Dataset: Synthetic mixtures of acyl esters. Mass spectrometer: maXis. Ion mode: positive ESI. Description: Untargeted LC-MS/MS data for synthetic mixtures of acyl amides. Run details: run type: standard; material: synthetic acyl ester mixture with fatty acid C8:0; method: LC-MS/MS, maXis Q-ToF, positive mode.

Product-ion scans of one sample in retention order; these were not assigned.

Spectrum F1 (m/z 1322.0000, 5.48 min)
           m/e norm. int. (%)
=============================
      337.2525              5
      355.2633            100
      356.2667             27
      373.2745              5
      499.3787             12
      500.3813              4

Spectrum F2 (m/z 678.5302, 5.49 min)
           m/e norm. int. (%)
=============================
      213.1616              5
      245.1553              4
      337.2554             10
      355.2636            100
      356.2657             27
      395.2540              4
      539.3675              8

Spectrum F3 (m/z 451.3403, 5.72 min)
           m/e norm. int. (%)
=============================
      209.0827              5
      221.1181              5
      223.0973              4
      237.1096              5
      267.1172              5
      303.2271              5
      304.2323             12
      448.3484            100
      449.2415              5
      449.3499             27
      451.3386             27

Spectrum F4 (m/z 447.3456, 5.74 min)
           m/e norm. int. (%)
=============================
      163.1509              1
      167.1051              5
      303.2307             17
      304.2321              4
      304.2618              2
      305.2386              1
      319.1938              1
      337.2090              1
      444.3378              2
      445.2974              1
      445.3362              1
      447.3452            100

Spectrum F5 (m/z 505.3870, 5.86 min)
           m/e norm. int. (%)
=============================
      163.0734              1
      195.0997              1
      197.0806              2
      248.1336              2
      321.2415             11
      391.2832              4
      502.3811              3
      503.4002              5
      505.3864            100

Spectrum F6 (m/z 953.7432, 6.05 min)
           m/e norm. int. (%)
=============================
      411.2874             10
      421.3295             16
      555.4026            100
      556.4058             35
      557.4092              7

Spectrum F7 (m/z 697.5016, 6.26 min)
           m/e norm. int. (%)
=============================
      181.0863              2
      209.0762              2
      297.1354              2
      370.2831              5
      409.2708             43
      410.2740             13
      553.3878             42
      554.3895             17
      555.3876              3
      695.4589              3
      697.5015            100

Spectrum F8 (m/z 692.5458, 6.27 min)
           m/e norm. int. (%)
=============================
      213.1634              6
      227.1448              6
      241.1966              5
      259.1705              5
      319.2420             10
      337.2540             13
      338.2545              6
      369.2793            100
      370.2831             27
      371.2886              5
      387.2897              5
      409.2719             16
      553.3878             35

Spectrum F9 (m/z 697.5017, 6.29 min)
           m/e norm. int. (%)
=============================
      409.2722             23
      410.2736              6
      553.3868             37
      554.3893             13
      555.3899              3
      695.4759              2
      697.5009            100

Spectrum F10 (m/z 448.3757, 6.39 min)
           m/e norm. int. (%)
=============================
      223.0915              3
      277.1748              3
      282.2781             15
      304.2615             11
      305.2647              3
      445.3261              6
      446.3745              5
      446.4134              4
      448.3766            100

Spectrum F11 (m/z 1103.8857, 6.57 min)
           m/e norm. int. (%)
=============================
      563.4292            100
      564.4299             36
      565.4405              8
      585.4145             11
      589.4515              7
      607.4550              5
      635.4462             11

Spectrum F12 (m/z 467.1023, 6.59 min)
           m/e norm. int. (%)
=============================
      145.1149              7
      163.0725              5
      181.0809              6
      193.0814              5
      223.0973              6
      237.1112              5
      295.1522              8
      324.3258            100
      325.3290             24
      326.3382              5
      337.1660              4
      342.3370             86
      343.3423             15
      405.2225              6
      464.4206              5
      465.2239              7
      467.1000             18
